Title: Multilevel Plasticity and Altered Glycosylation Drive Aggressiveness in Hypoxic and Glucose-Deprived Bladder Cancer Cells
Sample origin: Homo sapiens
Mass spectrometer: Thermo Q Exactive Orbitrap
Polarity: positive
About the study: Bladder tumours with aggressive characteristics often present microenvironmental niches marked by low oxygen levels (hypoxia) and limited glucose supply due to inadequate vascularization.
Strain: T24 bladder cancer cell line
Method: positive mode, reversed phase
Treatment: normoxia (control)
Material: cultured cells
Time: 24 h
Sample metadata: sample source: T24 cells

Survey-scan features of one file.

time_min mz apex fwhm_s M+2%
3.51 90.5313 7.3e4 10 -
3.51 159.1168 7.0e4 10 -
3.53 198.0044 2.9e5 6 -
3.53 155.0024 1.9e5 13 -
3.53 236.0497 1.5e5 6 -
3.53 112.0184 8.0e4 58 -
3.55 129.9792 2.8e5 358 -
3.55 113.9963 1.6e5 66 -
3.55 169.0859 1.2e5 24 -
3.55 179.1179 8.2e4 100 -
3.55 246.1337 7.2e4 5 -
3.55 149.1173 4.9e4 8 -
3.57 129.9588 2.7e5 316 -
3.57 143.0853 9.6e4 115 -
3.57 143.0339 9.5e4 77 -
3.57 126.0241 6.8e4 62 -
3.59 179.0637 3.0e5 740 -
3.59 181.0860 2.5e5 8 -
3.59 149.0599 1.6e5 13 -
3.59 159.0328 1.4e5 5 -
3.59 151.0467 8.7e4 6 -
3.59 105.0339 8.0e4 37 -
3.59 156.9944 5.9e4 11 -
3.61 83.0498 8.4e4 28 -
3.61 136.0837 7.2e4 10 -
3.61 192.1748 6.0e4 8 -
3.63 125.9643 1.7e5 296 -
3.63 244.2271 1.5e5 6 -
3.63 281.1650 6.5e4 9 -
3.63 255.0437 5.6e4 19 -
3.66 218.9515 9.4e4 195 -
3.66 83.0152 9.2e4 290 -
3.66 208.9549 7.2e4 30 -
3.66 215.1643 6.4e4 16 -
3.66 131.0857 6.2e4 26 -
3.66 133.9268 6.1e4 15 -
3.66 98.4865 6.0e4 11 -
3.66 179.9856 6.0e4 9 -
3.68 171.0345 1.3e5 191 -
3.68 173.9849 5.9e4 11 -
3.70 164.1070 1.0e5 241 -
3.70 167.9820 6.8e4 82 -
3.70 445.1200 6.8e4 44 -
3.70 379.0837 6.3e4 16 -
3.70 140.4883 6.1e4 10 -
3.72 126.9898 3.0e5 382 -
3.72 113.9511 1.0e5 16 -
3.72 166.9908 8.5e4 107 -
3.72 93.0705 8.1e4 66 -
3.72 127.9540 5.7e4 6 -
3.74 166.0225 7.9e4 20 -
3.74 302.9141 6.0e4 18 -
3.74 164.1264 5.2e4 10 -
3.74 152.0164 5.1e4 9 -
3.76 181.1699 1.8e5 6 -
3.76 268.0629 1.2e5 13 -
3.76 124.1123 1.2e5 5 -
3.76 136.0378 1.1e5 23 -
3.76 113.9767 9.0e4 24 -
3.76 146.0387 6.8e4 25 -
3.78 90.0090 3.3e5 10 -
3.78 121.0289 1.9e5 53 -
3.80 177.1484 2.8e5 8 -
3.80 199.1302 2.6e5 8 -
3.80 147.0344 1.5e5 190 -
3.80 101.0966 9.5e4 15 -
3.80 180.0269 9.3e4 110 -
3.80 249.1848 7.3e4 53 -
3.80 289.9267 6.8e4 44 -
3.80 80.0253 5.5e4 6 -
3.83 217.0384 2.2e5 313 -
3.83 129.0911 1.8e5 425 -
3.83 154.9843 1.3e5 37 -
3.83 159.1168 9.9e4 33 -
3.83 537.1660 9.1e4 80 -
3.83 117.0060 8.2e4 24 -
3.83 195.1743 8.0e4 173 -
3.83 140.1150 5.6e4 8 -
3.85 230.1751 2.9e5 6 -
3.85 149.1325 1.0e5 319 -
3.85 213.1486 9.1e4 6 -
3.85 213.9830 6.9e4 28 -
3.85 176.0318 5.5e4 8 -
3.87 194.9661 1.6e5 199 -
3.87 149.0598 7.2e4 19 -
3.87 117.0913 6.2e4 18 -
3.87 175.1117 6.1e4 15 -
3.89 285.8938 1.1e5 215 -
3.89 129.0545 7.0e4 27 -
3.89 149.9528 5.7e4 15 -
3.89 295.9684 5.5e4 10 -
3.91 136.0164 2.0e5 40 -
3.91 113.9601 1.5e5 20 -
3.91 136.0047 1.1e5 37 -
3.91 281.9531 1.1e5 164 -
3.91 148.4746 8.2e4 11 -
3.91 160.9869 7.9e4 11 -
3.91 127.9817 7.5e4 121 -
3.91 182.9770 7.2e4 57 -
3.91 140.4883 6.2e4 9 -
